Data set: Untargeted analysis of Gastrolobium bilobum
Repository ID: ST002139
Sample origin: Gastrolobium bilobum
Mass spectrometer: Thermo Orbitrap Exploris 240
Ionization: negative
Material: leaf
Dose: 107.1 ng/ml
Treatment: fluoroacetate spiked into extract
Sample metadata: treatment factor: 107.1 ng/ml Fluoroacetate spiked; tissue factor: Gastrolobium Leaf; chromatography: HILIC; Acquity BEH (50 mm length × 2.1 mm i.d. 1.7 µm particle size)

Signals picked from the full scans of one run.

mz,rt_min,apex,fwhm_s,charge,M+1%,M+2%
119.9470,0.04,8.3e4,1,-,-,-
124.9840,0.05,1.6e5,5,-,-,-
119.9470,0.08,6.8e4,4,-,-,-
146.9386,0.11,5.1e5,1,-,-,-
225.9781,0.12,4.7e4,5,-,-,-
93.0079,0.12,4.3e5,8,-,-,-
124.9840,0.13,1.4e5,2,-,-,-
197.8080,0.14,1.1e5,1,-,-,-
195.8110,0.14,8.5e4,1,-,-,-
320.9965,0.14,6.0e4,1,-,-,-
199.8050,0.14,4.9e4,1,-,-,-
226.9785,0.14,1.1e5,1,-,-,-
325.8622,0.14,1.0e5,1,-,-,-
119.9470,0.14,6.7e4,2,-,-,-
316.8745,0.14,4.4e4,1,-,-,-
386.8412,0.15,2.0e5,1,-,-,-
336.8588,0.15,1.4e5,1,-,-,-
205.8397,0.15,1.3e5,1,-,-,-
207.8368,0.15,1.2e5,1,-,-,-
340.8362,0.15,5.8e4,1,-,-,-
394.8908,0.15,5.1e4,1,-,-,-
129.9364,0.15,4.0e5,1,-,-,-
349.8672,0.15,1.6e5,1,1,25,-
326.9034,0.15,1.5e5,1,-,-,-
342.8773,0.15,6.9e4,3,-,-,-
130.9365,0.15,6.6e4,1,-,-,-
98.9490,0.15,6.2e4,1,-,-,-
171.9317,0.15,5.2e4,1,-,-,-
335.8910,0.15,3.1e5,1,-,-,-
102.9488,0.15,1.0e5,8,-,-,-
101.9414,0.15,8.5e4,2,-,-,-
264.9345,0.15,6.6e4,2,-,-,-
147.9470,0.15,6.3e4,1,-,-,-
586.3742,0.15,2.7e5,1,-,-,-
543.4418,0.15,2.0e5,1,1,35,-
248.9602,0.15,1.6e5,1,-,-,-
174.9261,0.15,1.1e5,1,1,20,-
331.9325,0.15,1.0e5,1,-,-,-
385.8735,0.15,7.0e4,1,-,-,-
58.6057,0.15,6.6e4,1,-,-,-
65.2653,0.15,6.2e4,1,-,-,-
225.8972,0.15,4.8e4,1,-,-,-
462.1166,0.15,4.7e4,1,-,-,-
681.2963,0.15,4.6e4,1,-,-,-
445.0851,0.15,4.5e4,1,-,-,-
129.9758,0.16,5.4e5,1,-,-,-
172.9579,0.16,1.7e5,1,-,-,-
347.9896,0.16,1.7e5,1,-,-,-
180.9730,0.16,1.6e5,1,-,-,-
218.9634,0.16,1.5e5,1,-,-,-
601.3611,0.16,9.8e4,1,-,-,-
461.1161,0.16,8.9e4,1,-,-,-
236.9529,0.16,6.9e4,3,-,-,-
491.3745,0.16,6.7e4,1,-,-,-
553.2891,0.16,6.6e4,1,-,-,-
313.0787,0.16,6.5e4,1,-,-,-
619.3721,0.16,6.1e4,1,-,-,-
367.9065,0.16,6.0e4,2,-,-,-
459.3270,0.16,4.5e4,1,-,-,-
165.0409,0.16,4.4e4,1,-,-,-
383.8804,0.16,4.4e4,1,-,-,-
145.9497,0.16,4.4e4,1,-,-,-
250.1449,0.16,4.5e5,1,-,-,-
220.1469,0.16,3.7e5,1,1,16,-
339.2330,0.16,2.4e5,1,-,-,-
489.3956,0.16,2.3e5,1,1,37,-
68.9957,0.16,1.7e5,4,-,-,-
223.9086,0.16,1.3e5,2,-,-,-
545.2990,0.16,1.2e5,1,1,55,-
599.3811,0.16,6.8e4,1,1,45,-
602.3681,0.16,6.6e4,1,-,-,-
320.0092,0.16,6.0e4,1,-,-,-
241.0492,0.16,5.7e4,1,-,-,-
367.1947,0.16,4.8e4,1,-,-,-
194.9058,0.16,5.4e5,2,-,-,-
118.9925,0.16,2.8e5,23,-,-,-
273.8911,0.16,2.1e5,1,-,-,-
171.9469,0.16,1.9e5,1,-,-,-
195.9058,0.16,8.6e4,2,-,-,-
547.3146,0.16,8.4e4,1,-,-,-
630.3861,0.16,8.3e4,1,-,-,-
521.3555,0.16,8.2e4,1,-,-,-
353.2152,0.16,8.1e4,1,-,-,-
332.0123,0.16,7.6e4,1,-,-,-
359.0844,0.16,5.5e4,1,-,-,-
103.0037,0.16,5.4e4,2,-,-,-
306.1095,0.16,4.7e4,1,-,-,-
583.3860,0.16,5.9e5,1,1,30,11
603.3772,0.16,5.3e5,1,1,41,-
489.2776,0.16,4.8e5,1,1,33,37
299.9192,0.16,4.4e5,2,1,14,-
145.9236,0.16,3.4e5,3,-,-,-
495.3695,0.16,2.8e5,1,1,30,-
191.0561,0.16,1.8e5,1,-,-,-
148.0544,0.16,1.6e5,1,-,-,-
142.9290,0.16,1.3e5,3,-,-,-
277.9079,0.16,1.2e5,1,-,-,-
537.2940,0.16,9.7e4,1,-,-,-
148.0501,0.16,9.5e4,1,-,-,-
133.0143,0.16,9.5e4,2,-,-,-
165.0192,0.16,8.7e4,2,-,-,-
540.2713,0.16,8.5e4,1,-,-,-
157.9313,0.16,7.7e4,2,-,-,-
290.1397,0.16,7.2e4,1,-,-,-
363.2000,0.16,4.9e4,1,-,-,-
382.3328,0.17,5.0e5,1,1,21,-
412.1922,0.17,2.8e5,1,1,29,-
257.0345,0.17,2.5e5,1,-,-,-
98.9558,0.17,1.5e5,1,-,-,-
346.1774,0.17,1.5e5,1,-,-,-
335.1291,0.17,1.4e5,1,-,-,-
384.1660,0.17,1.4e5,1,-,-,-
98.9392,0.17,1.3e5,3,-,-,-
338.1610,0.17,1.3e5,1,-,-,-
191.0197,0.17,1.3e5,3,-,-,-
556.4582,0.17,1.1e5,1,-,-,-
564.3441,0.17,1.1e5,1,-,-,-
63.0440,0.17,1.0e5,1,-,-,-
285.1168,0.17,9.3e4,1,-,-,-
219.9501,0.17,8.1e4,1,-,-,-
263.1653,0.17,7.6e4,1,-,-,-
511.3280,0.17,7.4e4,1,-,-,-
102.9319,0.17,6.8e4,3,-,-,-
290.1972,0.17,5.4e4,1,-,-,-
98.9068,0.17,4.9e4,2,-,-,-
177.0957,0.17,4.8e4,1,-,-,-
127.9244,0.17,4.7e4,1,-,-,-
311.1687,0.17,5.1e5,1,1,17,-
325.1844,0.17,3.9e5,1,1,17,-
80.9748,0.17,3.0e5,1,-,-,-
195.1390,0.17,2.7e5,1,-,-,-
580.3393,0.17,2.3e5,1,1,47,-
317.1396,0.17,2.3e5,1,-,-,-
291.9271,0.17,2.3e5,1,-,-,-
117.0193,0.17,2.1e5,3,-,-,-
395.2440,0.17,2.0e5,1,-,-,-
277.1844,0.17,1.8e5,1,-,-,-
283.2644,0.17,1.8e5,1,-,-,-
528.0877,0.17,1.7e5,1,-,-,-
530.0857,0.17,1.7e5,1,-,-,-
189.9316,0.17,1.6e5,2,-,-,-
503.0663,0.17,1.5e5,1,-,-,-
289.1809,0.17,1.5e5,1,-,-,-
80.9168,0.17,1.4e5,1,-,-,-
393.1965,0.17,1.3e5,1,-,-,-
60.7801,0.17,1.3e5,1,-,-,-
596.3338,0.17,1.2e5,1,-,-,-
399.3226,0.17,1.2e5,1,-,-,-
372.3042,0.17,1.2e5,1,-,-,-
78.9188,0.17,1.2e5,1,-,-,-
166.9477,0.17,1.1e5,1,-,-,-
477.2542,0.17,1.1e5,1,-,-,-
305.2155,0.17,1.0e5,1,-,-,-
353.2007,0.17,9.3e4,1,-,-,-
296.1501,0.17,8.7e4,1,-,-,-
278.1400,0.17,8.4e4,1,-,-,-
285.0652,0.17,7.5e4,1,-,-,-
401.1577,0.17,6.4e4,1,-,-,-
395.1899,0.17,6.3e4,1,-,-,-
305.1507,0.17,5.7e4,1,-,-,-
145.9417,0.17,5.3e4,3,-,-,-
307.1554,0.17,5.3e4,2,-,-,-
173.0819,0.17,4.5e4,1,-,-,-
297.1530,0.17,3.4e5,1,1,17,-
410.2912,0.17,2.7e5,1,-,-,-
534.9892,0.17,2.7e5,1,1,19,-
403.3065,0.17,2.5e5,1,-,-,-
383.1904,0.17,2.1e5,1,1,31,-
355.1584,0.17,1.6e5,1,-,-,-
440.2237,0.17,1.5e5,1,-,-,-
307.1917,0.17,1.5e5,1,-,-,-
216.0877,0.17,1.5e5,1,-,-,-
63.9926,0.17,1.4e5,1,-,-,-
82.9719,0.17,1.4e5,1,-,-,-
297.2435,0.17,1.3e5,2,-,-,-
265.1478,0.17,1.3e5,2,-,-,-
501.0687,0.17,1.1e5,1,-,-,-
330.1713,0.17,1.1e5,1,-,-,-
88.0040,0.17,1.0e5,2,-,-,-
323.1500,0.17,9.3e4,1,-,-,-
303.1600,0.17,8.9e4,1,-,-,-
540.9828,0.17,8.6e4,1,-,-,-
117.9287,0.17,8.5e4,2,-,-,-
437.2561,0.17,8.4e4,1,-,-,-
146.9224,0.17,8.3e4,3,-,-,-
194.0822,0.17,8.1e4,1,-,-,-
158.9755,0.17,6.8e4,2,-,-,-
225.1496,0.17,6.3e4,2,-,-,-
402.2600,0.17,6.2e4,1,-,-,-
281.9501,0.17,6.0e4,3,-,-,-
186.9343,0.17,5.9e4,2,-,-,-
391.2130,0.17,5.7e4,1,-,-,-
405.2283,0.17,5.7e4,1,-,-,-
145.9309,0.17,5.6e4,1,-,-,-
434.3045,0.17,5.4e4,1,-,-,-
461.3245,0.17,5.3e4,1,-,-,-
199.0069,0.17,5.2e4,2,-,-,-
237.0770,0.17,4.8e4,1,-,-,-
520.0564,0.17,4.7e4,1,-,-,-
451.2744,0.17,4.7e4,3,-,-,-
